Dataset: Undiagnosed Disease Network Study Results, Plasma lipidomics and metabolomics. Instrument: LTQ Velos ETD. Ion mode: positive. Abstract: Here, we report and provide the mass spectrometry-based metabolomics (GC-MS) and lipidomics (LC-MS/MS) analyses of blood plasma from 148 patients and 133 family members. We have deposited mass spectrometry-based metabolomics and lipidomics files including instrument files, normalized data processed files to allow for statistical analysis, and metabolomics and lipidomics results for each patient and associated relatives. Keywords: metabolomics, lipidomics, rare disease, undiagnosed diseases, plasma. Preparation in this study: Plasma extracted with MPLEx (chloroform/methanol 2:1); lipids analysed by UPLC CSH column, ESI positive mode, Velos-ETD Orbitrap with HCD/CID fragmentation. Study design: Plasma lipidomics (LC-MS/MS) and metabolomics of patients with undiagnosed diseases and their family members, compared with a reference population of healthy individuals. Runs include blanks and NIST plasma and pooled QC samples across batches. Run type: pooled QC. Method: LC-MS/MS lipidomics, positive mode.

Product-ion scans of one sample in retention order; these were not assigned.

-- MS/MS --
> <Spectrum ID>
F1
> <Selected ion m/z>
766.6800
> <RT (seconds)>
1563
m/z|I
264.2733|2
265.3174|1
465.4652|11
466.4758|22
467.4757|56
468.4811|100
469.4850|75
470.3557|1
491.5222|6
492.4631|22
493.4678|27
494.4888|4
495.5419|5
519.5120|14
520.5385|44
521.5256|46
522.5963|2
523.6176|3
547.6010|12
548.5655|33
549.5613|47
550.6185|2
551.6445|1
575.6298|4
576.6291|18
577.5810|22
604.5995|4
605.7131|8
706.5777|1
730.7955|1
731.7387|5
747.9863|2
748.7121|12
749.7245|29

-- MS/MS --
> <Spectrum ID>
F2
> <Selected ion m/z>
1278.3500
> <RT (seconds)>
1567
m/z|I
265.0919|5
266.9698|7
268.9288|2
281.0518|39
282.0355|11
283.0620|6
284.9614|3
295.1685|3
299.1103|5
300.2644|4
325.0151|13
325.9729|5
327.0135|9
340.9872|32
341.9990|10
343.0319|10
355.0479|100
356.0873|38
357.0339|28
358.9744|7
369.0848|7
415.1391|14
417.0382|4
429.0617|78
430.0696|34
431.0405|36
503.0926|43
504.0574|25
505.1743|29
577.1503|5
578.0718|8
579.1505|2
1023.1512|4
1245.0859|5
1260.0330|8
1261.2770|21

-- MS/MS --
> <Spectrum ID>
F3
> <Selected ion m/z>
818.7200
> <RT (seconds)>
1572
m/z|I
517.4993|2
518.5213|5
519.5319|12
520.5569|21
521.5294|23
522.5745|6
523.5394|6
546.5607|1
547.5787|2
562.6431|1
573.5460|1
575.5942|1
599.6664|4
600.6727|17
601.6151|24
602.5075|2
603.6262|2
783.7618|9
800.9931|10
801.8322|100

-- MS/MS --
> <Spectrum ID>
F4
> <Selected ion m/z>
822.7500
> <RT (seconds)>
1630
m/z|I
521.5134|31
522.5209|100
523.4955|97
524.4875|13
525.4996|11
547.5499|8
548.5029|29
549.5256|40
550.5449|28
551.5285|30
575.5792|6
576.5727|22
577.5652|31
578.5657|8
579.5830|12
603.5793|5
604.6263|28
605.5938|36
787.8534|2
804.9825|5
805.7902|43

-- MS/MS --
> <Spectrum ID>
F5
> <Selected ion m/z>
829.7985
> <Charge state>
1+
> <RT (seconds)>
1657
m/z|I
523.6090|30
524.5400|40
525.4509|3
570.0936|5
570.9544|100
571.6678|95
572.5466|7
812.8719|3
813.8786|13

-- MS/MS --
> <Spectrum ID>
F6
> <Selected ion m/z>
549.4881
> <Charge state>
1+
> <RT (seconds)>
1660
m/z|I
121.0936|2
123.0933|3
125.1644|1
135.0758|4
137.1195|3
149.1475|2
151.1033|2
153.1279|1
163.2091|1
177.1312|1
193.1802|1
209.1909|1
211.1775|9
219.1902|3
221.2730|1
237.2168|11
239.2577|7
265.2388|17
285.2297|3
293.3437|2
313.3665|3
321.3167|3
475.4738|3
493.5024|1
549.4802|100

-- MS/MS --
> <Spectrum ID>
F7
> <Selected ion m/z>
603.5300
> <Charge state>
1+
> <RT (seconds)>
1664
m/z|I
135.1342|14
149.1637|13
150.1660|4
151.1998|6
161.1803|4
163.1906|12
165.1999|6
175.2027|6
177.1980|7
189.1908|4
191.2354|4
245.2712|10
246.2990|9
247.2744|23
248.3056|6
263.3083|26
264.2694|24
265.3043|100
266.2927|26
319.3080|39
320.2953|44
321.3120|27
322.3209|8
337.3230|7
338.3253|8
339.3173|32
340.3401|15
510.5234|12
511.5178|5
527.6335|4
528.5505|38
529.5463|21
545.5637|4
546.5366|39
547.5621|13
584.6616|11

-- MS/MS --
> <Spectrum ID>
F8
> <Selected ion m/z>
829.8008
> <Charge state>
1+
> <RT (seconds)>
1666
m/z|I
95.0856|7
109.1016|4
156.9244|3
191.0498|3
216.0959|3
225.2212|7
272.2956|7
282.0485|4
293.0520|4
356.8184|4
442.0927|3
523.4730|55
570.5487|100
610.1453|4
791.9765|4

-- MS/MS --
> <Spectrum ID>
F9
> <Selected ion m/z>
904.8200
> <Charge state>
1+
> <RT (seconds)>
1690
m/z|I
603.6723|33
604.6063|100
605.5375|73
606.4259|2
630.5959|1
631.6541|1
869.8328|1
886.8608|8
887.8736|23

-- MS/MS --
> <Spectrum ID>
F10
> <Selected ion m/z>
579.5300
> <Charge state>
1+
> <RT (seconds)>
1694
m/z|I
135.1690|3
136.1374|1
163.1845|1
165.2010|2
239.2755|13
247.2838|5
248.2984|5
265.3082|23
266.3175|21
267.3097|2
313.3483|4
314.3329|5
321.3354|3
322.3316|5
504.5624|5
522.6570|1
579.5336|100

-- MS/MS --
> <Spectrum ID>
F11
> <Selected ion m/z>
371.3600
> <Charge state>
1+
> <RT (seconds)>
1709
m/z|I
135.1605|29
136.1512|19
147.1668|34
148.1685|26
149.1603|25
150.1645|19
162.1648|30
175.2229|23
176.1822|27
189.2164|22
190.2326|28
202.2304|18
203.2367|26
204.1962|37
206.2475|19
215.2269|29
216.2120|48
217.2177|17
218.2405|18
220.2348|23
229.2131|19
230.2012|36
233.2488|18
234.2586|33
243.2603|47
244.2432|100
245.2648|20
248.2476|22
257.2694|26
258.2516|62
259.2439|31
260.2791|68
273.3110|18
274.2755|51
288.2715|47
314.3430|26

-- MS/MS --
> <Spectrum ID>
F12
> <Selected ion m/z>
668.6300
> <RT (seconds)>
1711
m/z|I
243.3082|1
245.2311|2
283.2617|21
311.3249|26
312.3678|3
369.3686|34
370.3923|100
371.4234|75
375.1103|1
450.5319|1
473.4470|1
581.5035|2
608.5787|1
632.7283|2
650.7419|21
651.6724|14
660.0579|1
662.8588|2

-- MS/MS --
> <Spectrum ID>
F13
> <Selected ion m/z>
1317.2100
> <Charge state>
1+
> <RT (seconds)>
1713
m/z|I
403.3561|6
487.2888|7
509.4550|12
617.8322|5
647.7754|10
651.3787|3
686.5355|16
892.9847|16
967.1838|10
967.9044|8
1101.2129|7
1227.0786|26
1255.0178|8
1256.8756|21
1257.5082|22
1267.0968|3
1268.0430|13
1271.3722|3
1273.2194|20
1273.9716|8
1276.4371|4
1280.2571|7
1286.2651|24
1298.7921|100
1299.5006|28
1300.3275|41

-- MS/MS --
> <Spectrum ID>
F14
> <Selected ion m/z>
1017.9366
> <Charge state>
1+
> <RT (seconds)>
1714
m/z|I
233.2190|1
243.2324|3
257.2455|2
259.3213|2
273.2563|1
313.3348|1
367.4201|1
369.3703|100
493.4697|9
565.5261|8
635.5953|1
647.6457|26
649.6534|59
661.6583|3
687.7239|2
701.7936|1
715.8180|2
729.6902|4
735.8293|1
737.7687|3
741.8102|2

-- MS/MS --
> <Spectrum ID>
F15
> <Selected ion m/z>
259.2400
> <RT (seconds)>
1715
m/z|I
57.0425|1
95.1088|20
105.1430|6
107.0578|9
109.1334|19
119.1077|17
121.0841|14
123.1445|8
133.0999|42
135.1674|17
136.0963|3
137.1488|7
147.1079|77
148.1703|5
149.1800|30
150.1054|2
161.1182|38
162.1947|6
175.1296|45
176.1263|6
189.1638|45
203.1624|100
215.1306|1
217.2330|19
230.2783|1
231.2316|17
241.1910|1

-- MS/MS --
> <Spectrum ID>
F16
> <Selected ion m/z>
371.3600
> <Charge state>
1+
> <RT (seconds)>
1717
m/z|I
135.0999|29
136.1239|22
147.1412|25
148.1408|29
149.1608|29
161.1557|35
162.1473|36
163.2001|20
175.1594|27
176.2091|32
189.1876|26
190.1917|29
203.1727|27
204.1785|43
205.2563|21
206.2168|18
215.2140|23
216.1851|44
217.1965|20
220.2137|25
230.2033|34
233.2380|18
234.2521|33
243.2531|43
244.2418|100
245.2322|36
248.2859|21
258.2669|61
259.2848|42
260.2744|55
261.2553|19
273.3417|19
274.3104|42
288.3086|44
289.3221|23
314.3605|18

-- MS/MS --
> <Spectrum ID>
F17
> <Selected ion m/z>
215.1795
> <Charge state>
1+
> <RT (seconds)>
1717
m/z|I
81.0837|11
105.1106|42
107.0919|17
109.1422|10
113.1041|1
119.1126|71
121.0678|50
129.0927|2
131.1444|19
133.1068|100
135.0729|17
145.1085|62
147.1451|29
155.1577|3
159.9252|2
173.1984|66
187.1265|89
197.1658|9

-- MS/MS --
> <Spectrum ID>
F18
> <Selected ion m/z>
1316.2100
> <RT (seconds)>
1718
m/z|I
309.2897|9
595.4238|9
611.3519|13
686.4527|12
691.8477|21
839.4370|4
906.5810|12
987.6575|8
1199.2882|18
1225.1575|16
1235.8721|5
1244.2377|18
1252.3976|12
1257.2129|23
1258.3754|9
1259.7352|18
1262.5341|20
1263.9044|14
1265.8862|15
1267.0419|14
1267.8766|9
1269.2795|28
1271.9637|28
1278.9395|13
1282.6212|23
1298.1123|100
1299.1781|71

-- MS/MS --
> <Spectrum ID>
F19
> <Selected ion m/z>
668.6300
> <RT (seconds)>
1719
m/z|I
161.0359|1
244.2627|1
283.2771|34
311.3301|41
312.2716|3
313.3006|2
369.3627|41
370.3251|100
371.3346|80
511.1237|1
538.4158|1
608.6257|1
632.4187|2
650.6064|18
651.5950|10
657.1636|1

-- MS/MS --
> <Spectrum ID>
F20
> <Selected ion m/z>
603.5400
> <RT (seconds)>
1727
m/z|I
135.1111|10
149.1173|8
151.1382|4
153.1265|2
163.1407|4
165.1420|4
177.2214|3
179.2314|1
191.1878|2
223.1958|1
245.2299|2
247.2540|24
263.2110|3
265.2596|100
267.3011|1
303.3647|2
319.2805|7
321.2669|18
323.3810|3
337.2856|1
339.3520|31
341.3336|2
511.6132|3
529.5195|19
547.5864|5
585.5588|2

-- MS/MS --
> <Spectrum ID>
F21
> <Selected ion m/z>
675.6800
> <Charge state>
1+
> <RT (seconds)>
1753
m/z|I
305.2425|100
306.2434|92
307.2310|19
369.3614|2
370.3670|5
371.4213|2

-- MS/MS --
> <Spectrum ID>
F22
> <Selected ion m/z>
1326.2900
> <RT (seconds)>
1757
m/z|I
511.2809|35
673.6389|43
674.8477|20
776.2987|34
846.8791|10
934.7188|89
956.0300|25
1053.1938|44
1058.9067|59
1123.7424|29
1152.2728|35
1194.3330|26
1224.2332|35
1232.3785|13
1262.3696|48
1267.1078|22
1268.3087|55
1269.0253|44
1270.7372|60
1278.0342|39
1279.0460|26
1296.0592|42
1307.3097|19
1308.5493|100
1309.4437|32
1310.1965|14

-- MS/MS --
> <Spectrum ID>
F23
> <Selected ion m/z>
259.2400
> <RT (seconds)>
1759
m/z|I
71.0690|3
81.1048|8
93.0750|4
95.1013|18
95.8575|1
105.1052|5
107.1029|12
109.1065|18
111.1504|4
119.0956|17
121.1114|15
133.0754|42
135.0771|16
136.1407|4
137.1223|7
147.1404|87
149.1250|31
161.1359|39
162.1990|4
163.1560|33
175.1182|41
177.1736|22
185.2077|2
189.1995|53
201.2251|2
203.1555|100
203.9254|1
215.2143|1
217.1635|14
231.1775|16
241.2213|4

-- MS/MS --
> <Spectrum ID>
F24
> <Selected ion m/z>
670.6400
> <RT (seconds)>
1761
m/z|I
240.1987|7
283.2223|31
284.3182|21
285.2782|13
303.2350|37
311.3194|39
312.3421|16
313.3838|9
332.0408|9
369.3596|21
370.3540|50
371.4322|35
397.0760|7
425.4424|19
440.1922|9
449.3326|6
453.3085|12
482.4981|8
483.5436|6
485.2637|6
496.1880|6
532.4213|11
549.2299|9
581.3185|6
583.2075|5
610.4301|10
611.1572|9
612.2260|7
613.0081|6
625.9427|5
627.3870|7
634.5618|17
635.4865|14
652.6277|100
653.4332|70
654.4822|9

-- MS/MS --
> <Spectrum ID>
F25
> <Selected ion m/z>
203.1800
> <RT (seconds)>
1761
m/z|I
71.0985|2
95.1136|29
107.1003|52
119.1218|10
121.1365|72
130.0163|1
133.0939|26
135.1338|9
137.1670|1
146.1609|1
147.1243|100
161.2063|29
161.9859|4
175.2234|28

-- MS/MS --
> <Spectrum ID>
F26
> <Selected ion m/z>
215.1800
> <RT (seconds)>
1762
m/z|I
83.0977|3
107.0879|20
119.1171|37
121.1273|28
133.0826|78
134.0880|1
135.0927|20
145.1857|45
147.1912|21
149.1333|1
159.1904|100
161.1693|2
168.0929|1
173.1142|48
187.2025|84

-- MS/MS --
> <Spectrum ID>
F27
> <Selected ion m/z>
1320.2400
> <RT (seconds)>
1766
m/z|I
327.2153|18
463.4093|36
490.6542|27
607.5766|19
635.4293|36
647.5240|17
769.5225|23
805.6797|21
822.7341|25
878.4121|33
886.6659|44
911.9955|33
939.1778|19
971.5450|19
982.8276|16
1022.0959|30
1090.5605|23
1098.0144|30
1104.5179|20
1132.2139|23
1147.8512|23
1175.3541|15
1178.8521|24
1182.1122|20
1204.2246|57
1236.2715|47
1260.4512|83
1266.6907|25
1268.2717|21
1283.2556|27
1286.6071|28
1290.1969|38
1292.7576|25
1301.3324|30
1302.7465|100
1311.9778|36

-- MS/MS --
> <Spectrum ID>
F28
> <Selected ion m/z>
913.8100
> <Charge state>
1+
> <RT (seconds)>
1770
m/z|I
599.6459|3
600.6290|5
601.7471|1
602.6931|1
605.7205|2
606.7047|4
607.7220|1
608.7106|2
627.8155|20
628.7184|43
629.6469|12
630.6176|20
631.5820|1
634.7296|1
655.7139|3
656.7070|7
913.7966|100

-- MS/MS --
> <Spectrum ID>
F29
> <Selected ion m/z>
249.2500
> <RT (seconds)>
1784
m/z|I
118.1060|27
132.1273|100
189.1444|2
203.2370|2
207.1699|2
221.2705|1
231.1160|11
232.1646|1

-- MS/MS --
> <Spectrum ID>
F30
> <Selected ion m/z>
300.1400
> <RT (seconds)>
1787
m/z|I
83.1201|3
123.0848|6
127.1094|4
128.1216|4
129.0727|3
168.1444|8
169.0761|8
170.1548|4
184.2159|5
197.1046|3
198.1700|4
199.0266|48
200.1677|37
211.1918|4
212.1205|8
215.0953|5
217.2417|4
221.2187|4
222.2581|3
225.2223|5
226.1584|5
239.9918|31
241.0710|12
242.0840|6
243.1628|6
244.2256|6
253.3186|6
255.1433|3
256.1983|7
258.1723|22
258.9325|5
264.1056|10
265.1349|5
272.2873|3
282.1754|87
283.1839|100

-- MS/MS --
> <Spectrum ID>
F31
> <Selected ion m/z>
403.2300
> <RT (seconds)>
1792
m/z|I
272.9846|2
283.3422|100
284.3030|25
313.3303|2
329.1522|19
343.0548|3
345.2026|1
359.2640|1
361.1733|2
367.3240|1
384.3416|4
385.3031|9
386.2635|2

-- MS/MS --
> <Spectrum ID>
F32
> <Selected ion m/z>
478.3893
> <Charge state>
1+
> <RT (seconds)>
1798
m/z|I
123.1412|6
279.2002|8
293.3342|10
294.8786|5
337.3656|18
347.2555|8
348.2867|6
351.1537|6
365.2228|6
390.3217|6
391.3425|10
393.1604|21
396.1210|6
397.0648|6
414.8860|8
415.8736|6
417.1034|8
418.2199|41
419.2122|21
420.3245|17
421.2990|19
432.2422|9
433.1681|7
434.1857|6
435.3170|11
436.4182|8
441.4706|7
442.2959|9
443.3381|19
450.5117|7
451.4377|5
460.2436|91
461.3007|100
469.2018|14
470.2304|5
478.3847|91

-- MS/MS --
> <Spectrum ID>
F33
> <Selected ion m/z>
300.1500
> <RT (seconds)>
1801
m/z|I
123.1596|7
143.0952|4
150.1983|3
171.1263|3
172.2222|4
193.1963|3
196.1747|5
199.1065|61
200.1209|50
209.2230|3
211.1325|11
212.2086|3
213.1036|3
214.9958|3
223.2082|4
224.1738|5
225.2390|5
226.0942|7
227.1538|3
229.2186|7
241.2707|4
244.0710|6
253.1593|6
254.3199|18
256.1465|11
257.3163|6
258.2273|11
259.0627|9
264.0745|17
265.3322|10
268.2619|4
270.0989|3
272.2429|14
281.2471|17
282.2313|100
283.1987|96

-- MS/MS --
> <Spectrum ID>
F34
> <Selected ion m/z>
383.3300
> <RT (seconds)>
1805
m/z|I
123.1155|4
135.1627|2
137.1238|2
157.1576|3
163.1859|3
193.1066|2
197.2436|2
209.0744|2
211.1792|2
223.1165|2
225.1692|2
229.1979|2
237.1325|2
239.0867|3
247.2633|5
251.0887|3
253.1156|7
267.1721|3
269.0577|2
271.2103|3
295.2345|6
301.1741|4
309.1624|3
311.3114|2
321.2375|2
323.1571|11
324.2777|3
325.1307|4
327.0746|10
337.2334|4
339.1497|3
347.1494|4
355.2103|2
365.2437|43
366.2252|2
383.3257|100

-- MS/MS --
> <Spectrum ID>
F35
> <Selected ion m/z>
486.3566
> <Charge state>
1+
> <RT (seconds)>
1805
m/z|I
90.0348|81
127.9467|79
138.9673|85
264.0764|82
350.1165|82
379.7937|78
395.8239|75
472.7731|100

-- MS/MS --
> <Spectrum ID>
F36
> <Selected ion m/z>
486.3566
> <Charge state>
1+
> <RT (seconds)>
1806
m/z|I
232.7544|3
255.2911|4
283.3298|4
301.2851|3
311.3845|7
329.1059|3
343.2607|3
348.3576|3
354.3216|4
356.2748|6
359.2770|3
360.2407|3
367.3382|3
388.2162|3
396.3250|3
397.3140|4
398.2851|6
399.2924|100
401.1764|22
403.9928|3
409.2969|3
412.2726|4
423.3488|6
426.0850|26
427.0089|7
428.2384|16
429.1962|5
430.3734|3
441.3349|3
442.3481|9
450.3866|6
451.4020|11
467.7353|12
468.4201|51
469.3006|44
477.6571|9

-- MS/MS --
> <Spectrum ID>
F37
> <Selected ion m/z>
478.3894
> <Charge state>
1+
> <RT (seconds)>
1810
m/z|I
123.1282|7
157.0444|9
239.1503|7
293.2516|7
337.3781|19
348.1505|5
349.2691|8
365.1697|10
375.2866|8
377.2955|7
391.2313|12
392.9995|21
394.1191|5
397.1943|8
401.0672|6
404.3869|5
405.3773|6
415.0956|13
416.4675|7
417.3412|9
418.2303|32
419.1356|36
420.2087|23
421.2766|11
432.3052|7
433.3522|13
434.4301|10
435.2766|8
436.2407|9
442.2605|12
443.2653|32
459.4763|27
460.4380|94
461.3185|100
469.4756|9
478.3964|98

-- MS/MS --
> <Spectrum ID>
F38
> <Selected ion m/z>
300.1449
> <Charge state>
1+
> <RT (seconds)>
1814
m/z|I
124.0346|2
129.0748|2
142.9882|3
154.1882|2
155.1984|2
159.1429|3
164.2043|2
172.2200|4
199.0551|44
200.0943|29
202.1884|4
204.1524|2
205.1731|3
209.1546|5
215.0498|4
225.2756|7
226.1894|3
228.0729|2
238.2403|3
239.1939|10
240.2451|17
241.1626|7
242.0904|9
243.1966|4
244.1982|5
254.3104|11
256.0161|9
258.2339|12
258.9167|6
263.2196|2
264.1402|6
265.2466|9
273.3369|7
282.0623|83
283.1124|100
283.7487|3

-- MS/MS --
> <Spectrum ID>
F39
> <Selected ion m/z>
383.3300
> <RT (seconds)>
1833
m/z|I
123.0007|9
137.0518|9
149.0942|5
157.0788|9
163.1841|9
179.1820|5
181.1571|5
183.1636|8
191.1079|6
195.1405|5
197.0791|4
211.1674|6
225.1677|5
239.1696|8
247.2383|10
253.1203|19
267.0806|6
269.1036|7
271.2307|6
281.2937|5
283.1341|4
295.0982|12
301.1799|12
309.2320|7
311.2010|5
323.1429|27
324.2534|7
325.1475|11
327.0775|27
337.2398|9
339.1359|5
341.2168|5
347.0750|8
355.2971|5
365.2195|100
366.2926|9

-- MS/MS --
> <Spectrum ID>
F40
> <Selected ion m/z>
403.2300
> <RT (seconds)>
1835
m/z|I
255.1200|2
273.1775|2
283.2770|100
284.2754|27
291.1564|1
315.2137|1
329.1190|27
343.1635|3
345.2121|2
357.3344|2
359.2011|2
361.1153|4
367.2394|2
384.3257|5
385.2542|12
386.2283|4
